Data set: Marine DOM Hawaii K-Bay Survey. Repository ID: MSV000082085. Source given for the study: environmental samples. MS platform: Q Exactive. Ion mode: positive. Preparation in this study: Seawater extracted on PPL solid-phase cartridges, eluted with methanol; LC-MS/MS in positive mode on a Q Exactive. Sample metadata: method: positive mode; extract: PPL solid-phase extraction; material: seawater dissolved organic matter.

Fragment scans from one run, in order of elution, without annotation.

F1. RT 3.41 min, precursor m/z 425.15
m/z:
83.0494,109.0651,173.0960,199.1117,201.0916,211.1118,213.0906,215.1074,227.1069,231.1019,239.1076,245.0811,255.1023,273.1131,281.1171,299.1282,301.1079,327.1243,329.1029,343.1195,345.1344,347.1185,348.1110,355.1178,361.1313,362.1241,363.1486,373.1293,389.1231,390.1161,391.0954,391.1442,407.1380,408.1258,409.1127,409.1614
I:
471,468,468,505,440,547,631,418,474,447,513,449,490,638,441,540,523,454,433,600,604,431,414,460,746,743,518,702,646,726,909,999,957,952,521,671

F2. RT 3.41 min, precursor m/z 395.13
m/z:
83.0492,96.0445,109.0649,110.0601,138.0549,155.0816,159.0805,185.0963,197.0940,198.0950,201.0897,227.1069,243.1018,271.0965,285.1127,286.1107,313.1070,315.1227,317.1085,331.1185,332.1147,332.1525,333.1370,349.1292,350.1261,359.1132,360.1087,360.1479,361.1311,363.1160,377.1249,377.1667,378.1145,378.1634,379.1420,395.1323
I:
160,191,186,161,182,210,173,156,210,177,207,164,181,208,202,184,197,203,160,339,266,163,190,218,171,213,188,178,307,185,395,159,447,320,211,999

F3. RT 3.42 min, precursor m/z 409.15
m/z:
105.0700,111.0441,121.0648,124.0756,159.0804,173.0965,185.0965,199.0754,201.0908,215.1070,231.1011,243.1015,257.1169,281.1169,283.1321,285.1125,327.1245,328.1198,331.1226,345.1361,346.1285,347.1141,363.1081,364.1425,373.1314,374.1231,375.1097,375.1463,377.1317,378.1217,391.0958,391.1464,392.1340,393.1208,393.1614,409.1505
I:
150,201,138,163,147,141,150,156,146,152,148,156,149,141,145,170,157,155,162,200,211,216,183,222,208,270,162,160,137,140,198,348,437,183,138,999

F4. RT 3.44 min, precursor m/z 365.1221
m/z:
83.0496,95.0494,99.0442,109.0648,110.0601,111.0441,119.0858,157.1017,160.0968,173.0951,189.0911,199.1117,213.0910,213.1275,215.1070,227.1072,229.1230,241.0860,241.1223,273.1141,274.1083,301.1084,302.1026,302.1407,303.1291,319.1208,320.1152,320.1533,330.1355,333.1442,347.1180,347.1579,348.1094,348.1477,349.1349,365.1243
I:
201,138,144,148,168,172,147,138,201,188,141,139,218,159,176,152,170,149,148,215,156,238,185,177,184,198,225,146,167,139,398,280,421,470,221,999

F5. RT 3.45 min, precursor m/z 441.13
m/z:
83.0493,99.0440,111.0441,125.0595,175.0754,213.0914,227.1071,243.1018,257.0803,257.1166,269.1172,271.0976,271.1324,283.0952,287.1272,297.1116,299.0910,301.1066,315.1221,333.1340,343.1178,347.1144,359.1126,361.0898,361.1283,377.1247,379.1415,389.1214,405.1194,406.1157,407.0950,407.1382,423.1317,424.1284,425.1497,441.1316
I:
278,348,339,298,288,364,366,339,360,303,398,403,292,291,352,340,290,370,469,290,504,283,345,281,740,333,427,723,349,372,327,999,447,496,721,809

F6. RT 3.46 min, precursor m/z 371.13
m/z:
89.0598,95.0491,133.0859,159.0806,175.0758,187.0751,189.0911,191.0701,201.0906,203.0709,203.1068,210.1487,217.1221,219.1008,229.0873,229.1227,245.1177,247.0957,273.1119,289.1065,291.0861,291.1224,294.0979,307.1169,308.1144,309.0959,309.1335,319.1177,336.1118,337.0913,337.1281,353.1250,354.1167,355.0994,355.1399,371.1294
I:
961,273,585,275,307,317,309,283,345,289,476,579,279,302,306,320,419,367,519,285,394,696,273,337,378,378,480,545,306,596,849,316,507,375,447,999

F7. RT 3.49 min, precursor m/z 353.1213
m/z:
105.0699,145.1014,157.1010,159.0806,161.0959,173.0954,175.0753,189.0911,199.1116,201.0910,205.0853,217.1218,229.0859,243.1016,245.1166,247.0952,261.1113,271.0963,273.1125,289.1081,290.1033,290.1390,291.1237,307.1217,308.1133,317.1043,318.1017,318.1314,319.1188,321.1102,335.1147,335.1623,336.1086,336.1445,337.1328,353.1236
I:
155,160,223,193,150,208,161,193,154,219,154,162,180,189,182,175,163,181,156,270,252,151,209,168,247,166,210,197,176,152,361,257,465,407,243,999

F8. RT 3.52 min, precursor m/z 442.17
m/z:
83.0494,99.0442,111.0442,113.0596,157.1014,167.0703,187.0753,189.0913,201.0913,217.0865,227.1062,229.0863,231.1017,241.0864,255.1015,273.1125,287.1279,297.1126,301.1066,315.1216,329.1013,333.0965,333.1333,343.1180,361.1285,365.1304,371.1112,379.1019,379.1423,389.1216,390.1262,407.0922,407.1362,425.1051,425.1530,442.1755
I:
312,361,420,284,274,281,301,285,267,324,400,277,295,318,296,290,329,397,486,401,319,311,344,482,678,295,399,340,686,744,314,273,999,277,407,373

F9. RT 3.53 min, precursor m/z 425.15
m/z:
95.0491,111.0441,157.1013,185.0963,189.0911,201.0913,229.1224,241.0857,255.1010,257.1162,271.0964,273.1127,287.1274,299.1275,301.1068,315.1231,317.1033,327.1229,329.1023,343.1186,344.1179,345.0965,345.1341,361.1297,362.1265,363.1078,363.1479,373.1302,379.1418,389.1252,390.1177,391.1022,391.1458,407.1363,408.1249,409.1575
I:
414,432,430,413,391,386,433,447,393,525,452,545,385,437,556,476,409,548,413,405,404,417,783,693,461,421,527,642,475,543,638,686,888,720,999,695

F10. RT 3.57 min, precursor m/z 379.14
m/z:
83.0494,95.0490,107.0855,113.0596,119.0858,137.0599,147.0806,157.1015,159.0808,171.1168,173.0964,213.0916,227.1074,229.1225,241.1227,269.1174,273.1133,287.1283,288.1244,301.1133,302.1062,303.1327,315.1239,316.1163,333.1366,334.1297,335.1579,343.1189,344.1127,347.1230,348.1125,361.1344,362.1218,362.1645,363.1536,379.1415
I:
117,156,110,122,109,123,110,119,115,113,110,120,149,117,150,170,112,126,146,135,109,127,215,165,175,196,109,163,179,369,110,377,348,240,156,999

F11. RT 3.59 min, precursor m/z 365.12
m/z:
86.0967,95.0493,124.0760,145.1012,147.0803,157.1017,159.1167,169.1013,173.0959,187.1117,199.1117,213.0913,217.0865,227.1074,231.1015,241.1227,255.1024,273.1131,301.1081,302.1046,302.1411,319.1205,320.1145,320.1515,321.1419,329.1040,329.1367,330.1339,333.1428,334.1313,347.1176,347.1580,348.1071,348.1446,349.1348,365.1238
I:
109,137,100,103,103,117,103,102,151,106,124,114,101,110,122,101,102,117,200,145,101,202,159,119,114,119,139,162,116,138,332,207,246,348,132,999

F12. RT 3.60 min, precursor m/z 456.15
m/z:
83.0495,111.0442,149.0599,185.0964,213.0910,215.1069,225.0911,227.1077,243.1014,255.1012,287.0910,297.1123,311.1271,315.1241,329.1021,329.1375,347.1128,347.1513,357.0974,357.1336,361.0906,361.1296,375.1020,375.1441,385.1290,393.1183,393.1591,403.0999,403.1443,421.1084,421.1611,422.1512,439.1216,439.1755,447.3480,456.1453
I:
445,542,397,408,422,400,480,449,389,405,485,428,453,596,491,458,461,424,528,526,394,418,695,574,376,482,430,517,999,566,985,399,626,647,554,388

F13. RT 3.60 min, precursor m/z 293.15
m/z:
83.0493,87.0443,95.0493,110.0602,119.0856,124.0760,136.0756,138.0915,143.0859,145.1014,159.0807,159.1173,161.0964,173.0967,187.0752,187.1116,188.1051,202.1226,204.1382,206.1186,216.1024,220.0972,230.1176,234.1113,247.1483,248.0911,248.1281,249.1257,258.1121,261.1245,262.1069,275.0977,275.1389,276.0892,276.1218,293.1492
I:
43,43,54,48,42,60,63,42,43,50,50,47,45,43,45,54,58,52,56,48,49,48,169,62,56,56,225,47,61,47,67,45,343,69,792,999

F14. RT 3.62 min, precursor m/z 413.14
m/z:
83.0493,95.0493,99.0443,109.0646,111.0440,175.0754,201.0916,215.1073,217.0857,227.1078,229.0862,231.1012,241.1229,243.1003,245.1162,273.1126,287.1275,305.1031,305.1354,315.1222,331.1182,333.0964,333.1333,343.1170,349.1323,350.1254,351.1036,351.1462,361.1284,377.1242,378.1186,379.0955,379.1427,396.1271,397.1552,413.1344
I:
324,316,310,291,420,304,341,369,355,371,315,345,300,407,370,392,480,420,335,422,357,427,703,317,354,405,323,377,731,347,331,710,977,316,504,999

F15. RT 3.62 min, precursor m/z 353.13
m/z:
99.0442,109.0648,159.0805,161.0956,173.0960,175.0747,185.0959,187.0752,201.0912,215.1068,227.1079,229.0857,229.1220,243.1008,247.0945,261.1106,262.1082,271.0970,273.1138,276.1203,289.1078,290.1038,290.1392,291.1253,307.1222,308.1135,317.1026,318.0988,318.1350,319.1189,322.1300,335.1149,335.1565,336.1085,336.1460,337.1313
I:
334,373,351,334,458,349,356,375,480,419,324,358,367,444,326,436,380,354,370,327,544,605,427,351,447,573,456,333,477,479,405,787,432,999,829,588

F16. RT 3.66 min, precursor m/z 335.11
m/z:
81.0702,83.0494,93.0700,95.0491,97.0649,99.0442,101.0599,107.0856,109.0647,111.0441,142.0864,145.1012,147.0808,161.0965,173.0962,187.1115,199.1118,215.1070,229.1230,243.1018,271.0981,271.1332,272.0916,272.1292,289.1093,290.1038,290.1386,291.1355,300.1226,303.1339,317.1058,317.1447,318.0976,318.1350,319.1306,335.1138
I:
120,139,121,144,142,132,121,137,169,153,118,122,118,143,132,126,122,155,130,180,130,162,136,143,163,149,179,236,118,177,250,347,275,394,170,999

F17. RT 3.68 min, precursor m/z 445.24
m/z:
86.0965,95.0492,105.0698,109.0649,111.0442,125.0598,147.0806,161.0963,163.0758,191.0700,213.0904,217.0859,229.0860,243.1014,259.0966,261.1115,287.0909,289.1069,301.1063,305.1011,319.1170,333.0960,333.1330,347.1130,347.1498,351.1071,365.1231,375.1067,375.1440,379.1029,383.1342,393.1153,397.1116,411.1273,429.1399,445.2448
I:
50,49,49,63,72,49,46,45,47,46,48,67,45,43,55,52,44,54,44,47,61,48,59,83,51,63,105,62,58,45,65,130,54,145,49,999

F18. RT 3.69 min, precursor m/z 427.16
m/z:
95.0491,99.0443,111.0439,153.0547,159.0807,213.0912,217.0860,229.1228,231.1013,241.1221,243.1014,257.1177,271.0956,283.0962,285.1117,287.0918,289.1070,301.1063,301.1436,319.1172,329.1008,329.1388,331.1171,347.1127,347.1501,357.1347,365.1211,375.1026,375.1491,392.1392,393.1142,393.1567,409.1585,410.1474,411.1235,427.1572
I:
278,295,340,269,276,262,262,276,292,283,345,325,299,266,359,284,264,439,332,336,357,448,281,603,285,342,584,575,472,307,999,345,302,366,614,907

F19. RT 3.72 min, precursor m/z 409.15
m/z:
95.0491,109.0650,111.0439,159.0804,173.0963,183.1169,185.0959,189.0908,201.0909,213.0910,215.1064,243.1005,257.1169,285.1121,299.1284,327.1228,329.1033,329.1382,331.1201,345.1382,346.1304,347.1133,347.1518,363.1488,364.1401,373.1293,374.1250,375.1077,375.1494,377.1307,391.1435,392.1307,392.1760,393.1112,393.1649,409.1509
I:
182,160,190,154,161,157,155,146,164,167,153,193,172,220,194,195,162,157,194,287,194,194,178,181,250,261,212,171,237,205,406,471,176,188,199,999

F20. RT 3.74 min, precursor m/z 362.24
m/z:
83.0491,95.0493,109.0651,111.0440,121.0647,123.0804,149.0233,151.0752,153.0544,157.1010,163.0755,167.0704,171.1171,173.0959,175.0757,179.0699,181.0862,189.0903,203.0704,217.0857,227.1071,235.0968,249.0762,257.1183,271.0965,271.1331,281.1026,299.1281,303.1299,309.0964,317.1414,327.1066,331.1284,345.0977,345.1429,362.2410
I:
11,12,15,11,10,10,9,12,9,11,11,10,11,11,10,10,9,9,10,10,12,10,12,11,10,10,11,13,11,11,16,15,27,10,30,999

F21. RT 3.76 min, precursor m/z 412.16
m/z:
83.0494,99.0441,159.0804,173.0956,185.0961,199.1116,201.0909,213.0920,225.0912,227.1076,229.0856,231.1009,241.1235,243.1011,245.1179,257.1179,271.0964,285.1114,287.1276,289.1074,303.1225,313.1057,313.1431,317.1028,331.1178,331.1544,335.1129,349.1293,359.1110,359.1529,367.1435,377.1236,377.1632,394.1526,395.1328,412.1620
I:
357,278,281,297,302,283,404,294,271,317,360,323,328,369,321,317,422,422,347,364,473,403,348,384,816,334,324,820,498,309,341,999,359,298,922,541

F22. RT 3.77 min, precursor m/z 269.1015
m/z:
93.0699,105.0700,107.0856,109.0651,119.0859,121.0652,123.0807,133.1010,135.0804,138.0912,139.0752,147.0803,149.0596,149.0967,151.0756,161.0959,163.0753,165.0912,177.0911,181.0855,191.0702,191.1064,196.0969,205.0865,205.1220,206.1181,207.1017,209.0805,210.1122,223.0958,224.1277,238.1071,251.0889,252.0879,252.1229,269.0995
I:
206,249,270,245,288,229,246,255,344,233,198,202,217,223,201,267,435,205,431,253,241,197,202,423,229,195,215,250,271,340,382,251,321,200,621,999

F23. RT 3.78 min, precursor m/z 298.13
m/z:
81.0700,93.0699,105.0698,107.0857,109.0649,119.0855,123.0804,133.1014,135.0804,145.1012,147.0807,149.0964,151.0758,161.0958,163.0757,165.0909,175.0751,177.0910,189.0911,191.1070,193.0859,203.0699,207.1008,217.0855,221.0809,235.0960,238.1066,252.1223,253.1041,263.0898,263.1277,280.1183,280.1524,281.1022,281.1417,298.1286
I:
275,275,358,355,522,366,283,309,440,316,431,303,312,307,360,332,504,320,629,301,509,283,429,372,560,663,315,318,419,431,394,452,320,758,423,999

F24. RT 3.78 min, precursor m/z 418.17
m/z:
83.0493,95.0492,109.0649,111.0441,119.0857,155.0703,159.0807,167.0704,173.0962,175.0757,179.0699,185.0965,187.0755,203.1064,205.0859,215.1070,217.0863,231.1024,243.1020,259.0968,277.1066,291.1227,301.1075,305.1006,309.0960,319.1183,323.1120,337.0915,337.1285,347.1138,365.1231,373.1319,383.1365,384.1374,401.1296,401.1669
I:
446,444,517,408,322,321,362,335,365,387,297,333,379,311,313,321,305,350,335,348,375,366,326,410,308,556,436,383,748,466,999,379,747,344,426,417

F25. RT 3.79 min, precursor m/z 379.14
m/z:
83.0493,109.0650,111.0440,119.0853,121.0648,168.0656,175.0752,178.0495,210.0760,211.1118,213.0912,227.1072,241.1238,242.1011,243.1032,255.1012,269.1171,273.1123,274.1093,287.1296,297.1131,315.1227,316.1203,317.1396,319.1212,333.1362,334.1313,343.1204,344.1153,344.1512,347.1219,361.1339,362.1229,362.1626,363.1534,379.1410
I:
122,137,108,99,111,100,108,136,306,103,116,140,126,204,100,113,113,120,107,127,105,213,181,103,133,205,190,120,112,99,164,293,304,250,129,999

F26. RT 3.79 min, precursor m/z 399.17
m/z:
111.0443,147.0805,173.0960,175.0751,201.0909,203.1060,217.0862,227.1073,229.0862,229.1224,231.1014,243.1011,245.1168,247.0955,257.1172,259.0967,273.1121,275.0962,275.1256,291.1231,301.1064,301.1430,303.1235,319.1177,323.1139,335.1112,337.1288,347.1123,347.1505,364.1450,365.1235,365.1612,381.1216,382.1545,383.1331,399.1649
I:
216,180,184,164,182,170,173,223,184,214,217,218,235,180,229,182,310,169,207,255,339,168,161,439,188,211,304,431,289,187,666,250,161,230,378,999

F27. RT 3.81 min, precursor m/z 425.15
m/z:
83.0494,93.0701,99.0442,109.0651,125.0598,137.0599,175.0756,199.1121,211.1118,213.0910,215.1073,227.1072,229.1224,239.1067,243.1019,255.1019,269.1168,273.1126,299.1272,301.1064,315.1240,317.1394,327.1225,343.1188,345.1344,361.1291,362.1264,363.1466,373.1289,389.1232,391.1010,391.1426,407.1315,408.1228,408.1729,409.1547
I:
319,297,299,304,341,324,301,299,387,316,331,392,378,313,340,361,405,323,538,327,311,312,422,456,531,492,361,440,631,363,391,999,655,473,349,752

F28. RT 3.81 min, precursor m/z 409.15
m/z:
135.0805,159.0807,185.0963,201.0901,213.0910,227.1067,229.1218,239.1076,253.1225,255.1015,257.1174,267.1005,281.1167,283.1332,285.1128,299.1281,327.1236,329.1387,345.0978,345.1355,346.1317,347.1158,347.1532,363.1460,364.1407,373.1289,374.1251,375.1084,375.1502,378.1219,391.1035,391.1461,392.1338,393.1195,393.1646,409.1505
I:
146,168,152,182,155,151,160,187,161,170,158,146,149,161,212,148,193,204,143,255,237,165,155,200,221,229,237,143,215,169,175,373,468,204,214,999

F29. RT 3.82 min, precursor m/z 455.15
m/z:
83.0493,95.0491,99.0442,109.0648,111.0439,135.0806,189.0911,201.0914,215.1072,231.1019,243.1014,255.1016,269.1175,271.0954,283.1330,285.1114,287.1272,301.1072,311.1273,313.1063,329.1005,329.1381,357.1345,375.1064,375.1469,385.1291,392.1392,393.1184,403.1397,419.1405,420.1319,421.1109,421.1587,438.1413,439.1227,447.3457
I:
404,503,452,447,599,540,440,409,444,419,422,443,588,417,407,485,395,408,399,505,421,675,817,520,757,417,603,513,993,478,666,757,999,558,494,747

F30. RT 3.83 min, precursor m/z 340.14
m/z:
119.0856,121.0647,145.1013,147.0804,149.1175,161.0960,163.0754,173.0961,175.0751,177.0903,185.0960,187.1116,189.0913,191.1062,199.0761,203.1068,205.0858,217.0863,231.1021,233.1166,235.0945,245.0802,249.1111,259.0962,263.0924,277.1076,287.0941,287.1226,295.1204,305.1019,305.1397,308.1116,322.1295,323.1160,323.1566,340.1410
I:
359,340,380,443,385,391,340,512,529,355,370,400,612,385,356,481,331,574,633,414,347,441,543,692,370,990,365,337,573,931,440,341,641,999,476,997

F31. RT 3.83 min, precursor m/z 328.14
m/z:
95.0493,99.0442,107.0854,109.0648,111.0442,136.0756,147.0806,149.0961,161.0959,163.0753,165.0912,173.0957,175.0750,177.0913,187.0758,189.0915,191.0696,191.1066,201.0906,203.1070,205.0854,219.1016,233.0807,237.1111,247.0965,251.0892,265.1061,275.0915,283.1141,293.1018,293.1373,296.1115,310.1276,311.1128,311.1487,328.1372
I:
349,302,313,322,339,446,324,314,387,302,297,341,304,442,302,320,311,459,372,347,662,516,438,308,745,324,901,510,363,921,418,314,677,999,306,654

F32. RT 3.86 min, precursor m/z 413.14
m/z:
83.0492,99.0444,173.0960,185.0956,201.0916,215.1072,217.0862,227.1083,229.0870,229.1231,243.1009,245.1175,269.1180,271.0958,273.1122,287.1273,289.1070,297.1130,315.0852,315.1220,319.1186,331.1184,333.0967,333.1333,343.1191,349.1301,350.1259,351.1063,351.1448,361.0906,361.1291,378.1166,379.0942,379.1416,396.1255,397.1541
I:
271,271,311,269,295,412,356,317,277,306,376,269,297,267,323,385,336,269,287,398,289,320,346,740,289,321,305,384,449,319,733,333,518,999,362,493

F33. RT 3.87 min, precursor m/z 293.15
m/z:
105.0700,109.0647,121.0649,122.0600,124.0758,138.0913,145.1009,152.0708,159.0805,159.1169,160.0757,173.0968,174.0914,187.1115,201.0908,202.0853,202.1228,204.1389,215.1068,216.1021,220.0976,229.1228,230.0817,230.1166,234.1119,244.0963,247.0969,248.0933,248.1268,249.1267,258.1118,262.1071,275.1367,276.0874,276.1231,293.1486
I:
67,61,64,61,142,64,80,57,64,77,81,79,59,73,85,124,79,70,69,112,58,63,100,108,136,66,59,62,189,61,62,999,149,95,282,770

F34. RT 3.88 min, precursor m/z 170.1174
m/z:
79.0544,81.0701,83.0493,83.0857,86.0601,88.9526,89.0710,93.0699,95.0494,97.0076,97.0648,97.1012,98.1045,100.1121,107.0855,108.0889,109.1012,111.0440,111.0804,113.0597,113.1071,120.0235,124.1121,125.0599,125.0961,126.0991,130.0079,135.0804,139.0754,142.1227,142.1465,148.0184,152.1070,153.0549,153.0910,170.1175
I:
349,148,114,565,92,89,342,296,72,72,117,739,65,386,892,78,133,290,405,98,91,63,349,88,999,68,88,354,79,199,312,123,111,76,329,662

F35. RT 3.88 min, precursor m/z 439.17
m/z:
83.0493,95.0492,111.0441,119.0855,159.0804,175.0755,213.0915,215.1069,227.1075,229.0862,241.1230,253.1222,269.1172,271.0966,271.1324,295.1323,311.1263,313.1063,315.1230,331.1180,357.1333,358.1303,359.1116,359.1494,375.1452,376.1429,377.1244,377.1628,387.1012,387.1455,403.1406,405.1107,405.1574,421.1567,422.1421,423.1281
I:
350,390,450,357,348,403,471,420,477,384,332,398,387,385,335,335,414,443,360,403,422,388,490,686,440,436,413,337,477,365,388,999,636,646,610,457

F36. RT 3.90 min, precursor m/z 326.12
m/z:
83.0493,123.0804,133.1011,135.0804,145.1010,147.0805,159.0804,161.0961,173.0960,175.0752,177.0909,189.0906,191.1063,203.0701,203.1065,217.0861,217.1220,221.0801,231.1007,235.0953,245.0808,245.1166,249.1105,262.1086,263.0895,263.1269,280.1189,281.1000,291.0861,291.1229,294.0976,308.1125,308.1494,309.0962,309.1365,326.1241
I:
309,287,339,311,354,401,351,319,327,339,286,348,326,416,442,419,330,291,370,353,297,503,304,308,495,473,382,525,343,608,342,641,298,530,678,999

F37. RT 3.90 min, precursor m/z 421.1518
m/z:
83.0494,95.0492,99.0440,107.0855,109.0648,111.0441,113.0595,119.0857,120.0811,124.0755,125.0601,137.0595,151.0753,155.0705,161.0962,177.0908,199.1120,201.0909,213.0914,227.1068,239.1062,241.1227,269.1169,295.1318,297.1122,357.1338,358.1303,375.1465,377.1668,386.1275,389.1293,403.1409,404.1290,404.1872,405.1638,421.1507
I:
134,160,109,105,110,100,94,99,94,105,95,97,97,95,95,99,109,98,108,120,103,95,98,106,100,148,96,130,106,126,96,231,255,163,104,999

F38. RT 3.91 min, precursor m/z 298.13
m/z:
105.0698,107.0856,109.0649,111.0439,119.0858,124.0755,131.0858,133.1011,135.0803,145.1014,147.0803,149.0959,151.0752,161.0599,161.0959,163.0750,165.0910,175.0753,177.0908,189.0909,191.1066,193.0856,203.0695,207.1009,217.0865,217.1216,221.0805,235.0953,252.1233,253.1046,263.0903,263.1267,280.1188,281.1022,281.1393,298.1292
I:
504,500,672,387,555,389,457,400,510,388,588,475,470,388,526,454,465,682,561,835,604,738,455,685,551,427,870,987,420,733,805,520,711,935,698,999

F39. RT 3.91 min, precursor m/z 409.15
m/z:
95.0491,111.0440,119.0856,173.0961,201.0911,211.1116,215.1069,227.1065,229.0856,239.1077,241.1236,243.1027,253.1221,257.1169,285.1121,299.1277,301.1064,317.1385,327.1226,329.1376,332.1140,345.1349,346.1299,347.1508,357.1350,373.1283,374.1235,375.1072,375.1478,377.1305,391.1413,392.1328,392.1754,393.1102,393.1622,409.1492
I:
156,154,158,161,170,161,159,175,193,194,183,179,161,235,196,209,171,156,187,212,164,254,260,155,172,260,260,168,245,178,433,424,152,205,204,999

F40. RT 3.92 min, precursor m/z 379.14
m/z:
83.0494,95.0492,109.0648,137.0596,157.1013,173.0960,185.0961,197.0962,199.1117,201.0912,211.1118,213.0911,213.1272,215.1071,227.1063,241.1222,255.1011,269.1168,271.1324,273.1126,287.1281,297.1117,301.1097,315.1229,316.1198,333.1356,334.1262,343.1198,344.1152,345.1342,347.1231,361.1295,362.1233,362.1642,363.1481,379.1392
I:
104,125,109,117,117,134,119,108,128,111,103,103,103,109,113,108,114,136,99,114,129,111,107,245,123,198,127,179,129,102,144,323,295,203,136,999
